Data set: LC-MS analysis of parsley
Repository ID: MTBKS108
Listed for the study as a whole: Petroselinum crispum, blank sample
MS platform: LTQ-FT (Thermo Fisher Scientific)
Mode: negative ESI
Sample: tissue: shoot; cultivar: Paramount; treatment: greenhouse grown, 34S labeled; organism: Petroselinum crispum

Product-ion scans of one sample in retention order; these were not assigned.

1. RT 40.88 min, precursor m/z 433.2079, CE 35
253.061	6
387.218	100
415.280	5

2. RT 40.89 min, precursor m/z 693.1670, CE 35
285.062	58
327.111	11
488.473	21
489.182	100
531.194	11

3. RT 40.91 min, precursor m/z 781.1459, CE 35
489.218	8
490.120	9
491.196	8
532.332	6
533.275	15
693.234	12
695.062	100
738.969	12

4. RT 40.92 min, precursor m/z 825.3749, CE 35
321.317	5
361.155	12
447.097	10
545.478	7
581.265	9
596.781	6
597.478	7
615.595	7
616.266	8
631.498	5
633.007	5
645.200	7
649.199	17
663.152	10
705.392	11
707.509	5
735.953	5
739.139	20
781.263	100
793.488	5
807.037	41
807.653	9

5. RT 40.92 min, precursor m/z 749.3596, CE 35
335.283	49
365.299	15
431.268	83
485.162	50
537.201	11
543.232	11
573.151	36
575.310	28
585.212	13
604.126	15
613.130	13
626.423	10
632.178	11
639.358	13
659.117	23
664.958	10
689.066	12
705.188	100
712.740	12
713.441	29
730.278	10
731.232	36

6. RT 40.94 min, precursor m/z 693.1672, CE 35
285.139	54
327.112	10
488.329	12
489.144	100
531.198	9

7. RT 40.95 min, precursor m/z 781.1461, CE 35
489.152	9
490.120	12
491.189	18
531.229	9
533.165	11
621.227	5
693.222	13
694.385	26
695.223	100
738.516	10
765.305	4

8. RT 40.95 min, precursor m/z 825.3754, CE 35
565.244	7
581.345	5
596.617	21
597.595	7
616.288	22
633.473	12
634.223	7
648.339	8
649.400	17
663.382	22
669.449	5
687.234	9
693.111	8
735.265	16
738.009	6
739.352	33
765.351	13
781.248	100
789.487	11
792.760	7
806.634	18
807.256	38

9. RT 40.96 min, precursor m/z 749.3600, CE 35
259.100	14
335.098	29
417.302	15
431.177	38
501.206	14
545.671	16
570.997	18
573.291	51
575.353	18
587.041	30
626.218	14
629.404	25
648.065	19
659.153	14
673.080	12
687.097	19
701.406	18
705.183	70
713.101	19
719.335	13
731.221	100
732.484	12

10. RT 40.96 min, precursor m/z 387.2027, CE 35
142.975	4
160.979	5
197.127	4
207.235	8
225.207	100

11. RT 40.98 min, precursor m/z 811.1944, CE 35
563.163	20
605.169	100
723.171	4
767.038	27

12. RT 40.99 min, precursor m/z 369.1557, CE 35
160.977	9
249.201	4
257.213	5
280.936	4
285.207	5
287.351	16
299.014	11
319.160	5
326.401	8
341.224	11
351.281	100
354.181	9

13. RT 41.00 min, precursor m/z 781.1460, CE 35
334.892	8
448.132	10
450.923	7
471.353	8
533.509	7
601.495	6
602.377	8
603.630	20
607.376	16
619.444	9
621.221	10
661.251	29
662.427	9
669.195	6
675.759	21
681.156	7
693.213	17
695.146	100
697.300	24
722.883	8
738.924	14
764.417	12

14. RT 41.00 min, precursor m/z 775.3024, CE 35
269.210	19
335.246	13
431.014	30
447.326	25
457.216	21
463.245	41
473.305	22
481.265	35
501.652	12
524.285	13
551.244	18
579.258	19
595.307	47
611.233	100
613.345	71
649.342	12
668.960	13
685.528	18
687.266	12
713.563	26
731.220	58
757.254	52

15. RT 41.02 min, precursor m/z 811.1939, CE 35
563.153	17
605.155	100
767.034	19

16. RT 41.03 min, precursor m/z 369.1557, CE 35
113.078	6
160.927	21
204.218	7
286.968	31
310.775	4
327.043	21
338.997	34
341.120	4
351.211	100

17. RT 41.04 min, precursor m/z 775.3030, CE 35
315.100	13
398.259	18
412.786	19
413.497	14
431.107	32
453.703	32
569.067	13
599.170	21
611.057	100
612.951	52
634.096	13
637.479	18
644.241	18
652.643	20
677.388	19
685.481	23
689.485	13
715.435	23
730.156	17
731.240	73
756.712	27
757.615	51

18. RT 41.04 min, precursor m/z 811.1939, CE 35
519.346	7
520.320	13
563.289	12
564.349	18
605.397	23
606.212	100
635.296	7
636.540	4
650.506	8
689.235	5
692.407	5
718.391	6
726.289	8
767.314	20
767.982	10
775.412	4
780.293	5
793.054	9
794.553	6

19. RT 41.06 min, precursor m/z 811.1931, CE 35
563.200	10
605.165	100
766.940	18

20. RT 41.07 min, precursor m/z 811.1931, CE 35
315.311	8
478.255	8
563.226	5
564.164	14
585.315	5
605.168	34
606.302	100
631.972	10
635.434	4
636.125	4
752.161	4
767.075	6
768.092	17
794.537	4

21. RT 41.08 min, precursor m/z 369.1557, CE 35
161.036	9
224.998	10
250.986	4
281.204	6
287.261	38
309.102	26
339.188	10
341.257	8
351.120	100
354.354	10

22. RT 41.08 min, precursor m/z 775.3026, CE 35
361.194	14
399.136	12
405.016	12
417.407	15
431.136	16
594.504	13
595.341	22
598.490	19
599.440	11
611.231	49
613.134	54
643.570	20
655.334	13
669.182	18
685.163	13
715.621	18
727.231	24
731.233	100
745.307	25
752.769	12
756.300	18
757.314	53

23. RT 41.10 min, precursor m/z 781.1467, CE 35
489.191	20
531.202	13
693.123	100
736.126	5
736.785	10

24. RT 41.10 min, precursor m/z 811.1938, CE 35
563.148	5
564.233	11
605.170	39
606.291	100
724.030	12
766.631	6
767.799	24
793.352	7
794.309	6

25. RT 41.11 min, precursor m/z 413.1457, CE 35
243.170	100
254.145	43
269.220	47
299.254	97
310.959	32
353.223	32
365.129	50
367.075	93
385.141	34
394.724	32
398.269	94

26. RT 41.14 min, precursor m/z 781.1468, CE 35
489.163	18
531.224	11
693.157	100
736.408	8
737.132	6
762.205	5

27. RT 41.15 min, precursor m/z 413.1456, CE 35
165.045	30
189.214	24
207.954	19
233.173	35
243.116	40
267.810	32
269.157	44
298.184	40
307.355	32
324.044	29
341.110	28
367.206	24
369.270	100
371.126	17

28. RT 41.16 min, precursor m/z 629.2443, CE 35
193.136	9
201.143	20
235.169	9
273.210	38
291.254	96
337.150	46
355.144	9
413.183	41
431.261	71
443.072	100
457.207	45
483.293	11
484.243	29
485.228	11
497.431	10
508.944	9
526.329	14
527.261	7
583.164	11
585.330	13
610.506	25
611.387	42

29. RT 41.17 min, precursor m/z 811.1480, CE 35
519.212	40
561.129	16
563.273	5
605.156	100
723.100	39
766.240	5
767.041	28

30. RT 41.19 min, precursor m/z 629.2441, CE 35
192.986	9
201.013	21
219.006	5
235.104	5
273.260	42
291.147	84
337.203	37
355.191	5
413.178	40
431.226	47
443.128	100
457.176	31
483.287	7
484.340	16
485.313	11
497.384	13
526.238	12
569.083	5
583.284	6
585.240	15
610.234	7
611.306	41

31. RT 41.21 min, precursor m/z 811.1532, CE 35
477.192	6
519.161	100
561.147	35
585.143	5
602.981	6
605.243	71
663.135	5
723.128	89
766.855	56

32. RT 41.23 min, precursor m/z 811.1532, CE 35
315.981	7
477.121	23
478.091	15
519.100	42
520.277	76
560.980	7
562.225	29
562.945	6
605.275	16
606.246	18
635.476	7
636.403	7
649.063	7
650.118	8
664.295	11
691.260	8
723.315	33
724.138	100
766.801	13
767.756	40
792.905	12
793.704	10

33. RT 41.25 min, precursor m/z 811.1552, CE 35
477.241	5
519.130	100
561.136	38
585.206	4
603.049	7
605.187	30
722.643	19
723.271	83
766.179	4
766.822	52

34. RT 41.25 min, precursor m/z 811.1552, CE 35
314.999	13
382.352	7
477.233	28
478.094	7
519.089	45
520.267	100
561.077	10
562.122	29
585.968	10
589.440	7
605.184	15
606.231	25
631.145	7
636.543	5
649.973	14
723.597	27
724.243	93
767.019	21
768.063	51
790.087	7
793.492	13
794.420	7

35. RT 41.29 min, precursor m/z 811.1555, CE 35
315.305	10
316.223	10
477.325	18
478.215	25
519.126	53
520.255	89
561.236	15
562.223	28
586.306	7
603.730	7
605.108	9
606.145	11
650.170	7
719.922	5
722.609	4
724.059	100
726.251	6
751.246	6
766.946	5
767.988	39
793.257	8
794.178	10

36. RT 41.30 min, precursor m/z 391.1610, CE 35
193.100	6
211.104	16
215.231	5
229.181	23
247.163	9
259.167	6
271.064	18
289.127	9
315.012	13
316.263	5
343.056	7
345.015	7
347.374	14
349.282	4
358.393	12
361.715	4
373.187	77
376.223	100

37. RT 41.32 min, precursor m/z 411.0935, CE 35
143.112	5
163.117	26
238.926	8
337.086	5
351.058	11
363.352	8
367.199	100
368.926	10
393.391	6
395.974	17

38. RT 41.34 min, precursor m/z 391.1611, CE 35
154.828	7
165.089	7
181.003	23
185.064	7
186.044	5
211.250	17
229.087	27
247.015	4
301.270	6
331.204	8
345.196	69
347.210	41
348.009	8
349.246	6
359.205	5
373.381	46
376.261	100

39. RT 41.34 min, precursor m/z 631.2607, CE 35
193.119	16
275.285	16
293.209	26
301.121	100
337.167	36
371.281	17
389.220	21
414.241	11
415.173	13
417.157	12
432.384	9
433.276	10
443.261	15
445.158	62
447.250	18
469.195	14
557.181	96
569.188	36
571.418	11
586.750	18
587.371	54
613.365	32

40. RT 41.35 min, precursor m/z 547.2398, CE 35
157.052	5
173.078	9
174.997	13
191.111	8
193.083	12
235.085	12
337.120	8
407.169	5
415.288	16
425.087	10
429.267	16
447.112	5
457.229	5
487.326	64
500.221	4
503.159	34
505.134	14
511.208	9
528.113	12
529.277	100

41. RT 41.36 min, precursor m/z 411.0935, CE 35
231.192	76
267.132	62
281.227	15
291.216	23
315.195	70
322.152	19
367.236	100
384.054	31
393.185	45

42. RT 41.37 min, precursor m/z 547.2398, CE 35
173.098	20
175.007	23
191.060	13
192.980	17
194.038	11
214.941	7
235.154	12
323.016	10
337.045	14
339.248	7
415.238	36
425.141	7
429.323	43
443.346	8
486.329	11
487.315	80
501.079	14
503.274	40
505.222	16
511.242	7
528.155	19
529.247	100

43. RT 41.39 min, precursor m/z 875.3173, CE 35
359.371	6
463.338	5
536.661	7
537.319	6
568.328	13
569.303	24
665.429	8
698.666	8
699.462	20
713.187	14
752.451	7
784.651	6
787.009	6
788.885	6
807.901	6
815.409	13
830.785	7
831.466	12
845.724	6
851.246	8
856.536	37
857.476	100

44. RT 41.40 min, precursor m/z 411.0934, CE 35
118.873	12
241.036	10
242.976	9
323.317	17
337.244	13
357.245	20
365.768	11
367.118	100

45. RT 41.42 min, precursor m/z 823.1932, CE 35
367.086	54
410.854	93
489.243	19
639.205	28
660.244	21
661.317	37
687.308	33
699.236	37
701.273	17
705.267	17
707.342	16
732.317	24
733.321	33
735.972	52
737.120	100
757.112	37
761.162	22
778.177	35
779.229	95
793.581	16
804.265	23
805.298	52

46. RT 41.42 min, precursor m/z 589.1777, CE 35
241.078	7
373.198	22
399.265	24
417.179	100
527.259	27
529.271	33
545.323	39
571.179	42

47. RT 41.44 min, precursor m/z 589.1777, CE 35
241.175	7
373.238	20
399.146	27
417.151	100
527.169	25
529.232	28
545.239	41
571.230	43

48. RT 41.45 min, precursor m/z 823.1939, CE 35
360.239	11
367.103	60
410.982	99
559.340	17
639.302	10
646.305	13
647.517	14
658.842	18
660.288	26
661.226	25
687.199	42
703.283	35
736.260	14
737.435	39
746.987	10
773.298	16
778.207	35
779.109	100
791.539	11
793.055	12
804.648	22
805.260	45

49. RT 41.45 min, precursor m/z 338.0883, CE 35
132.037	12
179.088	9
223.004	100
276.065	27
294.231	20

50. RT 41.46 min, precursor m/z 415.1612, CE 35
148.901	7
153.031	11
211.132	7
297.252	5
315.120	13
357.208	6
371.123	100
397.209	45

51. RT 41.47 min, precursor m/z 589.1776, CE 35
241.117	5
285.102	4
373.141	21
399.192	29
417.197	100
527.209	25
529.288	32
545.317	38
571.175	43

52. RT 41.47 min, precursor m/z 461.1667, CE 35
149.033	17
161.038	24
191.050	9
233.021	27
235.114	24
293.032	71
299.367	4
329.248	80
367.170	82
373.119	14
415.240	100
443.146	18

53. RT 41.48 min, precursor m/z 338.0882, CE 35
114.109	4
131.958	11
179.050	8
223.033	100
276.085	24
294.082	21

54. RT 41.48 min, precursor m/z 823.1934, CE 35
327.245	13
367.219	50
410.928	100
449.063	12
619.162	16
646.017	16
648.361	9
661.240	23
675.513	14
687.279	18
699.416	10
702.266	9
715.200	13
737.555	23
745.745	18
760.609	10
778.173	22
779.309	44
787.153	21
791.260	26
804.349	36
805.112	23

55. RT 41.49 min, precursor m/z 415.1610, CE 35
130.949	7
143.034	5
148.948	57
153.124	7
160.846	5
191.010	20
211.192	11
220.829	15
251.021	9
293.060	12
297.143	4
311.108	7
315.209	11
371.225	100
397.072	40

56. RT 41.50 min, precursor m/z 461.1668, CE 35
148.956	5
160.986	9
191.070	6
233.046	10
235.203	9
293.057	29
329.181	16
367.292	35
373.137	5
415.244	100
443.199	4

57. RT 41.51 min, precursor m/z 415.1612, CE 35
131.011	21
143.058	10
148.958	100
153.029	13
160.853	9
191.070	33
211.126	20
220.983	16
250.977	18
275.001	5
293.067	19
297.123	4
311.038	16
315.190	8
371.204	97
397.257	42

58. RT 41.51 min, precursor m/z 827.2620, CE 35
410.470	17
578.924	11
579.988	15
621.072	18
647.461	12
650.496	38
651.443	69
652.187	13
665.407	20
736.433	11
738.176	13
741.251	30
747.485	25
749.348	16
765.109	15
767.345	32
782.965	100
789.048	14
797.428	13
808.631	42
809.337	38
811.888	15

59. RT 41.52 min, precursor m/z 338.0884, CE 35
132.046	12
179.033	9
222.241	5
223.056	100
276.072	23
294.150	21

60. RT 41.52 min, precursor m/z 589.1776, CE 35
241.105	5
373.182	21
374.287	4
399.187	22
400.188	6
417.192	100
418.220	21
527.256	24
528.462	12
529.252	23
530.220	8
545.248	38
546.284	12
571.220	36
572.222	12

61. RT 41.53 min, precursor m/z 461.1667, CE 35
293.133	9
329.200	10
367.267	14
415.269	100

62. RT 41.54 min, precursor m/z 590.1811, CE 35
241.168	6
373.248	23
399.281	26
400.234	4
417.207	100
418.191	17
527.241	25
528.497	8
529.263	27
530.214	6
545.265	41
546.219	7
571.186	36
572.245	9

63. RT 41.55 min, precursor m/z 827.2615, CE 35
520.486	13
601.316	21
618.610	13
623.196	15
634.348	20
647.479	15
651.358	58
652.284	43
666.393	37
706.411	27
707.232	30
724.208	25
741.567	24
742.645	13
748.465	14
752.220	18
768.774	18
784.012	25
798.391	51
808.928	36
809.953	28
810.579	100
